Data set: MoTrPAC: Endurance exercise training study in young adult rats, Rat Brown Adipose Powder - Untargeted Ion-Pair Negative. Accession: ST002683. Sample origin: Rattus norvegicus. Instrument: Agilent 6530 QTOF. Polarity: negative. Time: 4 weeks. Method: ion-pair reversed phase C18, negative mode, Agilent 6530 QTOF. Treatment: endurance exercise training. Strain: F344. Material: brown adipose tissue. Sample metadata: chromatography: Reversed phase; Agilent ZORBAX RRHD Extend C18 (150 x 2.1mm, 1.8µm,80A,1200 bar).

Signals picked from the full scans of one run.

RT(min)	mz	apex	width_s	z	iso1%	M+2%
13.47	708.047	3.4e3	18	-	-	-
13.47	892.211	3.4e3	6	1	65	-
13.47	769.217	3.3e3	4	-	-	-
13.47	652.037	3.2e3	34	-	-	-
13.47	837.054	3.2e3	46	-	-	-
13.47	692.045	3.0e3	47	-	-	-
13.47	854.194	2.8e3	5	-	-	-
13.47	853.048	2.7e3	33	-	-	-
13.47	528.068	2.7e3	7	-	-	-
13.47	588.026	2.6e3	29	-	-	-
13.47	465.010	2.3e3	19	-	-	-
13.47	585.329	2.2e3	4	-	-	-
13.48	725.040	5.5e3	44	-	-	-
13.48	653.036	5.4e3	30	-	-	-
13.48	739.041	5.1e3	51	-	-	-
13.48	555.353	5.1e3	4	-	-	-
13.48	705.038	5.0e3	53	1	66	-
13.48	757.043	4.9e3	48	-	-	-
13.48	585.023	4.7e3	54	1	47	-
13.48	731.039	4.4e3	47	1	58	-
13.48	785.049	4.4e3	48	-	-	-
13.48	813.049	3.9e3	31	-	-	-
13.48	708.041	3.5e3	49	-	-	-
13.48	811.053	3.5e3	23	-	-	-
13.48	658.043	3.3e3	35	-	-	-
13.48	487.012	3.3e3	10	-	-	-
13.48	825.052	3.2e3	43	-	-	-
13.48	628.034	3.1e3	46	-	-	-
13.48	829.054	3.1e3	21	-	-	-
13.48	843.055	3.0e3	49	-	-	-
13.48	682.028	2.8e3	8	-	-	-
13.48	867.059	2.8e3	50	-	-	-
13.48	847.059	2.6e3	28	-	-	-
13.48	871.068	2.2e3	11	-	-	-
13.48	586.013	2.1e3	25	-	-	-
13.50	709.036	6.0e3	54	-	-	-
13.50	741.041	5.9e3	51	1	56	-
13.50	695.033	5.9e3	49	-	-	-
13.50	675.035	5.8e3	44	-	-	-
13.50	663.030	5.7e3	51	-	-	-
13.50	761.044	4.8e3	43	1	57	-
13.50	789.046	4.6e3	45	-	-	-
13.50	653.028	4.6e3	17	-	-	-
13.50	801.048	4.3e3	48	-	-	-
13.50	781.047	4.1e3	52	-	-	-
13.50	793.048	4.1e3	52	-	-	-
13.50	495.011	4.1e3	33	-	-	-
13.50	819.055	3.5e3	19	-	-	-
13.50	598.035	3.1e3	38	-	-	-
13.50	851.054	3.1e3	38	-	-	-
13.50	845.059	2.7e3	51	-	-	-
13.50	861.059	2.6e3	42	-	-	-
13.50	421.006	2.2e3	27	-	-	-
13.50	879.061	2.1e3	42	1	55	-
13.52	587.022	6.9e3	47	-	-	-
13.52	715.039	6.3e3	45	1	47	68
13.52	683.035	5.9e3	48	-	-	-
13.52	679.038	5.6e3	36	-	-	-
13.52	629.034	5.6e3	38	-	-	-
13.52	677.034	5.5e3	55	-	-	-
13.52	605.019	5.4e3	36	-	-	-
13.52	687.035	5.4e3	57	-	-	-
13.52	625.027	4.8e3	11	-	-	-
13.52	751.042	4.7e3	51	-	-	-
13.52	791.047	4.7e3	45	-	-	-
13.52	777.044	4.6e3	48	-	-	-
13.52	755.044	4.5e3	52	-	-	-
13.52	821.053	3.6e3	34	1	54	-
13.52	475.004	3.2e3	21	-	-	-
13.52	855.056	3.2e3	36	-	-	-
13.52	734.046	3.1e3	42	-	-	-
13.52	736.046	3.1e3	46	-	-	-
13.52	638.032	3.1e3	35	-	-	-
13.52	644.039	3.0e3	22	-	-	-
13.52	618.026	3.0e3	27	-	-	-
13.52	839.058	2.9e3	29	-	-	-
13.52	525.014	2.7e3	11	-	-	-
13.52	798.051	2.6e3	23	-	-	-
13.52	853.061	2.5e3	10	-	-	-
13.52	796.060	2.4e3	19	-	-	-
13.52	574.025	2.3e3	14	-	-	-
13.53	665.036	6.2e3	41	-	-	-
13.53	747.043	5.9e3	41	1	53	75
13.53	707.037	5.6e3	49	-	-	-
13.53	659.030	5.0e3	22	1	61	-
13.53	641.032	4.9e3	10	-	-	-
13.53	771.045	4.9e3	46	-	-	-
13.53	767.047	4.5e3	51	-	-	-
13.53	803.048	4.1e3	45	-	-	-
13.53	807.051	3.9e3	32	-	-	-
13.53	827.049	3.4e3	45	-	-	-
13.53	632.027	3.4e3	47	-	-	-
13.53	662.037	3.3e3	48	-	-	-
13.53	774.053	3.1e3	52	-	-	-
13.53	818.059	2.4e3	51	-	-	-
13.53	857.056	2.4e3	36	-	-	-
13.53	883.070	2.2e3	14	-	-	-
13.55	737.042	5.1e3	48	-	-	-
13.55	719.037	5.0e3	35	1	69	105
13.55	655.028	5.0e3	42	-	-	-
13.55	743.040	4.9e3	51	1	66	-
13.55	799.054	4.4e3	28	1	57	-
13.55	571.014	3.9e3	21	1	54	-
13.55	809.046	3.8e3	31	1	61	-
13.55	543.015	3.7e3	13	-	-	-
13.55	728.042	3.4e3	30	-	-	-
13.55	835.053	3.4e3	49	-	-	-
13.55	612.030	3.3e3	49	-	-	-
13.55	481.004	2.9e3	13	-	-	-
13.55	658.037	2.9e3	24	-	-	-
13.55	760.047	2.9e3	41	-	-	-
13.55	451.001	2.7e3	15	-	-	-
13.55	774.045	2.7e3	9	-	-	-
13.55	610.036	2.7e3	58	-	-	-
13.55	471.007	2.6e3	18	-	-	-
13.55	854.055	2.3e3	36	-	-	-
13.55	437.001	2.3e3	11	-	-	-
13.55	576.020	2.2e3	18	-	-	-
13.55	885.072	2.2e3	21	1	65	-
13.55	574.013	2.2e3	14	-	-	-
13.57	713.031	6.0e3	52	-	-	-
13.57	763.040	5.1e3	48	1	53	-
13.57	689.035	4.8e3	30	1	67	-
13.57	775.046	4.3e3	43	1	65	-
13.57	541.010	3.6e3	24	-	-	-
13.57	646.035	3.6e3	53	-	-	-
13.57	630.031	3.6e3	9	-	-	-
13.57	694.040	3.5e3	36	-	-	-
13.57	756.049	3.0e3	46	-	-	-
13.57	509.008	2.8e3	19	-	-	-
13.57	700.043	2.6e3	38	-	-	-
13.58	651.031	7.3e3	46	-	-	-
13.58	673.038	5.3e3	50	-	-	-
13.58	685.039	4.9e3	46	-	-	-
13.58	589.024	3.9e3	15	-	-	-
13.58	690.049	3.4e3	11	-	-	-
13.58	678.048	3.4e3	8	-	-	-
13.58	519.012	3.3e3	9	-	-	-
13.58	740.045	3.2e3	19	-	-	-
13.58	684.040	3.1e3	37	-	-	-
13.58	668.039	3.1e3	22	-	-	-
13.58	730.044	3.0e3	47	-	-	-
13.58	796.051	3.0e3	10	-	-	-
13.58	826.043	2.9e3	22	-	-	-
13.58	849.063	2.8e3	19	-	-	-
13.58	680.046	2.8e3	36	-	-	-
13.58	640.041	2.7e3	38	-	-	-
13.58	416.276	2.7e3	5	-	-	-
13.58	806.059	2.7e3	31	-	-	-
13.58	782.055	2.4e3	46	-	-	-
13.58	440.999	2.2e3	6	-	-	-
13.58	842.055	2.1e3	8	-	-	-
13.60	669.031	6.2e3	54	-	-	-
13.60	701.034	5.8e3	41	-	-	-
13.60	510.130	5.7e3	5	-	-	-
13.60	787.048	5.7e3	40	1	46	-
13.60	759.040	5.1e3	49	-	-	-
13.60	567.020	5.0e3	43	-	-	-
13.60	699.030	5.0e3	34	-	-	-
13.60	783.054	5.0e3	51	-	-	-
13.60	532.113	4.9e3	4	-	-	-
13.60	609.024	4.8e3	30	-	-	-
13.60	617.085	4.5e3	4	-	-	-
13.60	702.052	4.5e3	6	-	-	-
13.60	575.019	3.5e3	9	-	-	-
13.60	688.038	3.2e3	29	-	-	-
13.60	682.039	3.2e3	35	-	-	-
13.60	698.040	3.1e3	20	-	-	-
13.60	738.051	3.0e3	38	-	-	-
13.60	656.047	2.9e3	27	-	-	-
13.60	718.049	2.9e3	18	-	-	-
13.60	473.003	2.6e3	26	-	-	-
13.60	820.055	2.5e3	28	-	-	-
13.60	608.028	2.3e3	8	-	-	-
13.62	711.038	5.3e3	47	1	58	-
13.62	769.046	5.2e3	48	-	-	-
13.62	779.047	4.6e3	51	1	57	-
13.62	593.020	3.9e3	16	-	-	-
13.62	811.059	3.4e3	20	-	-	-
13.62	648.038	3.1e3	39	-	-	-
13.62	527.009	3.0e3	17	-	-	-
13.62	768.052	2.8e3	44	-	-	-
13.62	829.055	2.8e3	22	-	-	-
13.62	790.050	2.7e3	32	-	-	-
13.62	493.007	2.7e3	23	-	-	-
13.62	654.044	2.7e3	38	-	-	-
13.62	157.123	2.5e3	4	-	-	-
13.62	881.066	2.3e3	16	-	-	-
13.63	637.023	5.8e3	32	-	-	-
13.63	745.037	5.4e3	44	1	59	-
13.63	545.011	4.0e3	17	-	-	-
13.63	603.016	3.6e3	15	-	-	-
13.63	726.042	3.5e3	29	-	-	-
13.63	758.050	3.2e3	40	-	-	-
13.63	752.049	3.1e3	46	-	-	-
13.63	802.057	2.8e3	30	-	-	-
13.63	786.057	2.5e3	45	-	-	-
13.63	834.057	2.5e3	45	-	-	-
13.63	824.059	2.3e3	35	-	-	-
13.63	838.054	2.2e3	10	-	-	-
